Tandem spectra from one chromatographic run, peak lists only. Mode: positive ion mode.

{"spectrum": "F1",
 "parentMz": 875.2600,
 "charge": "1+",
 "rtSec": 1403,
 "m_z": [639.3773,692.4866,815.4998,816.5228,836.6256,856.4902],
 "relInt": [5,100,31,18,6,4]}

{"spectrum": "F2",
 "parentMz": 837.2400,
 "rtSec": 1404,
 "m_z": [356.0877,357.0589,358.0809,359.0325,653.5894,776.7581,777.6078,778.5532],
 "relInt": [5,9,7,4,6,12,100,20]}

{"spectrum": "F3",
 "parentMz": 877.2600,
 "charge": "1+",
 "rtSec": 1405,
 "m_z": [124.9994,184.0731,692.5333,693.5435,694.5406],
 "relInt": [4,100,4,22,30]}

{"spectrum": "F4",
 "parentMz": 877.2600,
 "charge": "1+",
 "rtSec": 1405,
 "m_z": [184.0946,639.4712,692.7068,693.4891,694.5022,695.3211,714.7061,817.5158,818.5148,845.2155,858.5215,859.3836,863.2241],
 "relInt": [21,6,11,98,100,4,5,15,16,4,6,9,6]}

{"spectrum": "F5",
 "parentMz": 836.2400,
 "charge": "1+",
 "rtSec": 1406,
 "m_z": [146.9816,149.0446,151.0415,221.0842,222.0851,223.0801,225.0426,239.0944,281.0510,282.0513,283.0480,285.0097,287.0069,299.0617,300.0614,301.0584,341.0201,343.0145,355.0692,356.0699,357.0671,358.0674,359.0660,361.0264,417.0351,652.5998,653.6029,776.5930,777.5949],
 "relInt": [14,15,6,16,6,9,5,7,14,7,12,4,6,9,5,11,4,6,18,17,30,11,7,6,8,100,35,40,14]}

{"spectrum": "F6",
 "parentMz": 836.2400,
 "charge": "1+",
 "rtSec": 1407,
 "m_z": [355.0799,356.0430,357.0578,358.0661,359.0536,652.6922,776.5832,777.6397],
 "relInt": [9,7,16,5,5,6,100,44]}

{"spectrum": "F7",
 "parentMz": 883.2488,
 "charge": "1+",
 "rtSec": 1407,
 "m_z": [402.6928,464.3578,465.3815,466.1956,524.3632,577.4098,583.1387,612.4673,752.7524,781.8370,793.5547,795.7733,801.8865,819.5569,821.8911,822.6535,823.6284,824.6120,825.6287,834.2596,835.7130,836.7369,837.7499,838.6402,839.7401,840.7392,846.5745,847.6173,848.3939,849.6308,850.7538,851.8038,852.6979,853.5635,864.6808,865.7410],
 "relInt": [11,100,20,13,18,10,10,14,13,11,19,10,11,20,21,77,75,72,25,10,62,17,32,13,26,27,58,37,14,57,14,14,19,27,86,87]}

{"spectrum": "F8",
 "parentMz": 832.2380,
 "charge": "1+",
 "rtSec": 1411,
 "m_z": [147.0655,149.0447,167.0554,207.0322,221.0843,225.0428,239.0952,266.9989,281.0510,285.0097,299.0616,326.9657,341.0176,344.9768,355.0699,359.0287,400.9845,415.0368,429.0886],
 "relInt": [7,31,5,6,46,17,16,9,48,22,33,6,25,9,100,19,13,25,8]}

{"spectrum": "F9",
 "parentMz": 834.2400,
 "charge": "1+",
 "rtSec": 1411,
 "m_z": [147.0652,149.0446,167.0556,207.0309,221.0841,222.0848,223.0803,225.0430,227.0392,239.0943,266.9962,281.0511,282.0519,283.0470,285.0098,287.0061,299.0610,300.0613,301.0594,326.9631,341.0164,342.0187,343.0147,344.9729,355.0694,356.0699,357.0674,359.0280,361.0265,400.9802,401.9842,402.9804,415.0366,416.0385,417.0355,431.0892],
 "relInt": [15,54,7,9,76,15,18,28,8,23,8,64,19,25,32,10,40,14,18,8,27,13,17,11,100,48,78,22,11,11,7,13,24,15,15,8]}

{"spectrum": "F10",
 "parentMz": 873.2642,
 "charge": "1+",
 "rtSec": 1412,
 "m_z": [309.3217,310.3449,424.3704,441.1639,537.0086,600.7527,630.7695,653.6514,657.5361,667.7740,686.6487,689.6779,690.5623,710.6763,711.5826,754.6987,759.6586,767.5522,775.7795,784.4279,795.8900,812.8866,813.6156,814.5826,826.5358,827.6480,836.8254,838.4550,840.3847,843.7297,850.8799,852.6196,854.6000,855.8018,856.6065,859.1879],
 "relInt": [25,5,6,7,5,6,10,5,9,9,5,11,22,15,31,12,13,6,7,16,22,38,100,42,16,7,24,19,8,20,8,9,88,53,10,16]}

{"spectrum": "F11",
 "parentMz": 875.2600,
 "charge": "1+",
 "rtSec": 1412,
 "m_z": [180.7873,184.0731,286.0740,338.9252,338.9597,383.2556,425.2952,571.0655,639.6812,665.5964,692.5426],
 "relInt": [7,100,6,5,5,6,5,6,6,6,41]}

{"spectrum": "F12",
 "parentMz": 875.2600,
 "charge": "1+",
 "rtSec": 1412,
 "m_z": [184.0319,427.1918,538.4091,550.3606,575.5852,589.4424,639.3796,692.5898,713.8026,734.6246,815.8094,816.5947,837.9235,856.6840,857.5400],
 "relInt": [5,4,5,7,7,5,5,100,6,8,29,35,4,20,17]}

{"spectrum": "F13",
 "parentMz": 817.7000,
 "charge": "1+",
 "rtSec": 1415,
 "m_z": [183.9961,185.0129,186.0517,799.7201],
 "relInt": [100,28,8,17]}

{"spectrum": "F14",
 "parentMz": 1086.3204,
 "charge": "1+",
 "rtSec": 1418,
 "m_z": [149.0450,163.0602,207.0688,221.0839,223.0634,225.0438,237.0791,238.0798,281.0512,311.0960],
 "relInt": [4,6,4,4,16,4,100,27,5,4]}

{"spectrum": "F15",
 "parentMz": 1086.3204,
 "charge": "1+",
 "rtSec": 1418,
 "m_z": [236.9995,238.0786,281.0666,340.9955,355.0405,355.9859,428.9910,430.0923,502.9791,504.0819,816.2782,1036.9249,1038.0764,1069.3176],
 "relInt": [25,6,12,5,21,10,16,11,9,7,4,9,100,4]}

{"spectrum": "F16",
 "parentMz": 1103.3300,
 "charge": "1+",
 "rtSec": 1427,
 "m_z": [163.0600,223.0636,237.0792,238.0796,239.0754,311.0981],
 "relInt": [4,8,100,38,19,5]}

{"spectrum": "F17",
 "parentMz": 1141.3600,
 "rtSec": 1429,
 "m_z": [539.5712,764.6195,824.7071,900.6053,920.3608,938.0859,1009.7948,1068.9824,1081.7031,1082.8130,1103.1276,1104.0405,1110.9950,1123.1127],
 "relInt": [29,57,81,48,69,32,100,27,21,41,49,22,96,51]}

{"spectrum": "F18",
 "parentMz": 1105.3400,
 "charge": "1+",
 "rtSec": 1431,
 "m_z": [163.0603,207.0681,223.0640,237.0792,238.0798,239.0757,240.0775],
 "relInt": [5,4,8,100,47,45,11]}

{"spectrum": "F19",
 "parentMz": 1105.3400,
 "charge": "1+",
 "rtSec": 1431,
 "m_z": [834.3130,1055.3881,1056.2709],
 "relInt": [4,19,100]}

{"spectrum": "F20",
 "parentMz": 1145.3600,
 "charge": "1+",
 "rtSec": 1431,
 "m_z": [389.9614,499.4331,529.0212,534.1832,593.6066,625.4489,765.7069,791.2637,811.1309,816.6212,824.0793,824.7122,825.6971,863.3440,872.8668,1012.8345,1041.9403,1054.4578,1062.7311,1084.8297,1095.8937,1109.8674,1111.0498,1112.5656,1129.8391],
 "relInt": [11,13,25,27,20,44,51,7,43,61,17,100,8,16,17,29,9,9,32,12,23,62,11,47,16]}

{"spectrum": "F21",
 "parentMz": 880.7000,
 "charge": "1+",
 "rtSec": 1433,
 "m_z": [184.0316,184.9933,186.0741,593.5236,821.6981],
 "relInt": [100,26,8,6,5]}

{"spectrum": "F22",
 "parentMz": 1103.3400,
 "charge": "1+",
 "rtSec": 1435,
 "m_z": [163.0602,221.0840,223.0638,237.0793,238.0795,239.0755,240.0784,311.0977],
 "relInt": [5,5,8,100,35,19,5,8]}

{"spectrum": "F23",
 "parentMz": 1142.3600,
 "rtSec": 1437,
 "m_z": [463.1454,465.5041,604.5129,695.5629,696.7590,700.7477,713.6514,740.0872,754.5028,755.7610,776.6223,795.5241,797.6539,802.6144,809.6994,820.7038,821.6358,822.6388,823.9315,902.7083,906.1169,965.9343,969.9571,1005.0359,1006.8661,1011.9272,1067.9747,1081.8450,1082.8611,1083.6174,1084.9696,1095.8013,1097.6919,1114.5531,1124.2162,1125.2043],
 "relInt": [14,22,14,36,16,26,43,20,41,13,15,20,44,22,14,72,21,20,24,56,46,29,47,21,47,14,20,50,34,24,29,21,17,26,72,100]}

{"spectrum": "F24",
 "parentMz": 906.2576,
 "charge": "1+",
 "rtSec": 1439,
 "m_z": [147.0654,149.0448,167.0553,184.0733,207.0320,221.0842,225.0428,239.0949,266.9987,281.0510,285.0096,295.1025,299.0614,326.9658,341.0175,344.9760,355.0698,359.0285,400.9839,415.0367,418.9943,429.0882,475.0034],
 "relInt": [13,48,7,10,12,70,40,22,12,52,29,6,40,6,80,8,100,65,21,20,7,32,5]}

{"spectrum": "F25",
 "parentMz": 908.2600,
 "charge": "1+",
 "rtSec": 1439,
 "m_z": [147.0657,149.0448,167.0556,207.0323,221.0843,222.0846,223.0806,225.0429,226.0434,239.0953,266.9989,281.0511,282.0515,283.0484,285.0095,287.0070,299.0616,300.0620,301.0592,341.0175,342.0179,343.0156,344.9747,355.0699,356.0703,357.0676,359.0286,360.0292,361.0266,400.9829,402.9837,415.0358,417.0356,429.0882,430.0892,431.0875],
 "relInt": [18,74,11,15,93,20,20,55,14,31,16,58,18,18,34,12,42,14,14,78,36,40,9,100,51,50,66,30,33,17,11,19,14,23,16,22]}

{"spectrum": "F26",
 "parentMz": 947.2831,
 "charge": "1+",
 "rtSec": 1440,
 "m_z": [416.1927,479.2104,505.5384,546.3640,548.4821,570.3025,574.4137,576.6594,599.9041,661.1627,667.6694,673.5076,767.3981,775.8659,780.6389,811.0771,852.6962,853.8283,878.5499,884.6776,887.7036,888.7077,889.6884,896.7204,897.5973,899.5207,900.7820,911.9785,913.7570,915.4931,916.4792,917.8488,929.3477,929.9793,931.3129,938.1133],
 "relInt": [19,67,13,20,11,37,36,25,20,37,23,31,15,10,15,24,16,27,14,23,42,21,20,17,15,20,15,53,12,99,35,18,100,46,38,25]}

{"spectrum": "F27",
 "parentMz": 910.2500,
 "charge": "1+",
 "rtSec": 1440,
 "m_z": [147.0656,149.0447,150.0435,151.0415,221.0841,222.0842,223.0809,225.0426,226.0429,227.0399,239.0947,241.0908,281.0506,282.0512,283.0478,285.0095,287.0074,299.0616,300.0614,301.0585,341.0164,342.0173,343.0149,344.0155,355.0698,356.0699,357.0674,358.0679,359.0312,360.0288,361.0257,362.0272,402.9814,417.0333,431.0871,432.0869],
 "relInt": [23,78,16,20,100,38,40,62,24,25,31,15,55,26,39,24,25,33,21,34,60,45,79,23,65,58,89,33,43,36,69,20,21,25,40,16]}

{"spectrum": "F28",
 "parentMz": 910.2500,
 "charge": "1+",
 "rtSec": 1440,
 "m_z": [267.0091,269.0366,281.0652,282.1500,283.0755,284.0471,285.1111,326.9739,341.0123,342.0365,343.0354,344.0378,345.0753,355.0594,356.0707,357.0818,358.1361,359.0997,361.0754,429.0533,430.0920,431.0761,432.0950,433.0786,505.2070,893.0905],
 "relInt": [6,6,8,6,9,5,4,6,16,14,24,10,6,30,24,47,13,15,5,37,51,100,41,34,5,6]}

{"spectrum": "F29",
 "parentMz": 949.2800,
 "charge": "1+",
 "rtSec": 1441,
 "m_z": [375.1675,415.2559,612.5871,615.5871,645.7536,701.6139,741.7523,785.3476,824.5453,834.0464,864.6577,889.7802,890.9024,913.6816,914.7667,930.7571,932.0242],
 "relInt": [47,30,11,15,90,29,25,4,39,9,18,100,11,26,5,14,87]}

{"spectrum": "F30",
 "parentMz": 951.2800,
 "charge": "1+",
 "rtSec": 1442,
 "m_z": [235.2497,323.1151,411.1910,418.4887,470.3402,495.4478,548.6052,616.3779,618.7687,629.5301,679.2001,684.6495,696.5220,732.6219,765.2382,775.7768,777.5930,825.4537,835.7891,850.3236,861.7070,866.7256,887.7722,889.1320,890.5442,891.5897,893.0726,910.7216,912.3181,914.6281,915.5003,919.6428,926.8522,933.2017,933.8356,935.7468],
 "relInt": [9,15,8,13,14,20,61,16,16,9,13,15,24,8,14,8,16,17,27,11,12,55,9,11,100,42,12,12,11,26,17,36,15,20,25,26]}

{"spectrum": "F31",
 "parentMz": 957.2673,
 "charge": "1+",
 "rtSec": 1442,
 "m_z": [264.1933,265.1718,282.2076,574.4625,602.6334,614.5636,615.5637,616.7064,617.6137,632.5497,633.5410,794.6343,837.7460,838.6794,896.3806,897.4804,910.5768,911.6965,938.6718,939.7392],
 "relInt": [73,9,4,7,9,82,28,16,12,100,24,10,5,5,5,10,8,8,17,12]}

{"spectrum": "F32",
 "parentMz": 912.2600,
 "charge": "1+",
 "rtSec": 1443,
 "m_z": [149.0446,150.0449,151.0413,221.0839,222.0870,223.0794,225.0440,226.0442,227.0395,239.0953,281.0541,282.0516,283.0499,301.0577,341.0191,342.0219,343.0139,344.0156,345.0140,355.0674,356.0717,357.0690,358.0656,359.0649,361.0264,362.0305,363.0250,431.0840,834.4924,882.1411,896.1969,897.1954],
 "relInt": [80,34,50,88,42,84,47,33,34,43,39,42,76,75,42,37,97,66,43,39,52,100,64,78,58,50,43,31,53,31,51,47]}

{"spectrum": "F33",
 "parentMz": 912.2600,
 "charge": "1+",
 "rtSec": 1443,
 "m_z": [266.9866,268.8738,269.9760,271.0340,281.0116,282.0405,282.9520,283.9514,284.9171,326.9219,340.9932,341.9528,342.9626,343.9507,344.9272,355.0034,356.0302,356.9886,357.9938,359.0035,359.9964,361.0283,362.1035,428.9757,430.0288,430.9982,431.9985,432.9951,434.0184,434.9846,504.9404,507.1330,826.6547,853.6162,893.6600,894.9174],
 "relInt": [5,12,4,5,7,7,11,5,8,8,15,14,30,22,13,19,25,59,31,32,12,9,4,21,36,100,81,89,37,15,5,6,11,8,11,17]}

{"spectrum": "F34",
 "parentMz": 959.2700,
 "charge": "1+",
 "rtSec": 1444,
 "m_z": [369.2548,570.5081,574.3487,575.4233,614.4897,615.4760,616.5347,618.5952,632.7100,633.5935,634.6458,732.7213,782.7936,805.5479,820.5281,823.7834,825.7255,838.8149,842.3495,861.6866,868.3437,874.6689,876.8516,899.1427,900.5369,901.9995,912.7853,921.6595,924.0616,926.7977,931.7475,932.5269,940.7885,941.7366,948.5388,950.1175],
 "relInt": [9,10,10,22,9,15,36,11,13,22,45,18,15,17,13,12,55,21,10,10,12,57,13,15,40,16,9,10,27,9,9,9,75,100,16,19]}

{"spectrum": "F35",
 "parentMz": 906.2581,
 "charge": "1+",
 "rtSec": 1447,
 "m_z": [147.0654,149.0447,167.0551,184.0729,207.0317,221.0841,225.0426,239.0947,266.9982,281.0510,285.0095,299.0613,326.9661,341.0175,344.9762,355.0696,359.0281,400.9836,415.0356,418.9937,429.0877,475.0021,489.0545],
 "relInt": [13,43,5,27,10,64,40,23,14,48,28,41,4,83,7,100,59,17,21,8,29,5,4]}

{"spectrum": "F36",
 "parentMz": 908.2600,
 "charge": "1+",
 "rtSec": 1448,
 "m_z": [147.0653,149.0448,151.0419,167.0554,207.0318,221.0842,222.0846,223.0800,225.0429,239.0947,266.9992,281.0505,282.0512,283.0482,285.0092,286.0086,287.0081,299.0616,300.0630,301.0596,341.0171,342.0177,343.0143,355.0691,356.0708,357.0669,359.0288,360.0289,361.0266,400.9862,402.9813,415.0353,417.0350,429.0882,430.0851,431.0884],
 "relInt": [16,84,10,10,17,91,22,15,50,36,14,56,20,20,42,9,10,50,17,12,84,42,33,100,52,58,66,30,31,16,19,20,14,29,19,20]}

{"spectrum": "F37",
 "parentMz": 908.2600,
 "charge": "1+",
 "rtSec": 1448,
 "m_z": [221.0802,266.9893,269.1168,281.0493,282.0587,283.1447,325.0114,341.1077,342.1085,343.0840,355.0696,356.1075,357.0720,358.9995,360.9930,417.2243,429.0815,430.0930,431.1508,503.1140,504.1650,505.2537,890.9722],
 "relInt": [4,7,7,13,7,8,6,38,19,17,45,29,38,5,4,5,100,65,92,6,6,5,10]}

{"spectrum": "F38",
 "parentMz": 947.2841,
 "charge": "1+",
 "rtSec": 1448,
 "m_z": [308.1075,410.4417,442.0683,523.4741,559.3428,599.1711,614.8170,685.5336,695.3267,708.3683,761.4170,780.7513,799.1058,815.7035,817.4567,823.7937,832.8328,838.3015,845.9108,850.7996,858.5225,864.7670,873.5933,878.2610,881.6257,883.7295,884.7697,886.0143,886.7427,888.8491,900.2589,911.4352,913.8519,928.6008,929.5520,930.3550],
 "relInt": [8,14,16,15,37,15,35,21,11,35,9,10,62,15,17,7,14,47,11,18,34,8,9,20,9,7,15,22,27,8,10,15,15,100,41,16]}

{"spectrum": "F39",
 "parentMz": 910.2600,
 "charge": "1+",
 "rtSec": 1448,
 "m_z": [147.0653,149.0449,151.0409,207.0316,221.0841,222.0847,223.0806,225.0430,226.0432,227.0402,239.0941,241.0909,268.9977,281.0516,282.0506,283.0478,285.0078,287.0080,299.0617,301.0621,341.0184,342.0186,343.0151,344.0161,345.0112,355.0706,356.0689,357.0676,358.0701,359.0290,360.0282,361.0266,362.0220,402.9821,417.0308,431.0876],
 "relInt": [22,90,15,13,86,37,43,45,20,18,24,16,16,36,21,41,22,23,31,27,66,59,72,21,19,61,42,100,45,36,27,64,14,20,19,35]}

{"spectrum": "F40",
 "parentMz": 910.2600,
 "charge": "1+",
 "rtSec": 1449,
 "m_z": [267.0543,268.9185,281.0910,282.0918,283.1174,284.0742,326.0142,327.0292,341.0620,342.0689,342.9891,344.0154,345.0031,355.0164,356.0687,357.0732,358.0197,359.0402,373.2176,403.9601,429.0153,430.0782,431.1157,432.0285,433.1007,505.1023,613.5267,831.4941,879.0587,891.5944,893.1313,893.7375],
 "relInt": [10,7,14,6,14,4,6,4,17,12,36,6,5,34,27,47,26,8,4,4,47,41,100,52,39,5,5,4,5,12,27,7]}

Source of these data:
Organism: Homo sapiens
Mass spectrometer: LTQ Velos ETD
Sample: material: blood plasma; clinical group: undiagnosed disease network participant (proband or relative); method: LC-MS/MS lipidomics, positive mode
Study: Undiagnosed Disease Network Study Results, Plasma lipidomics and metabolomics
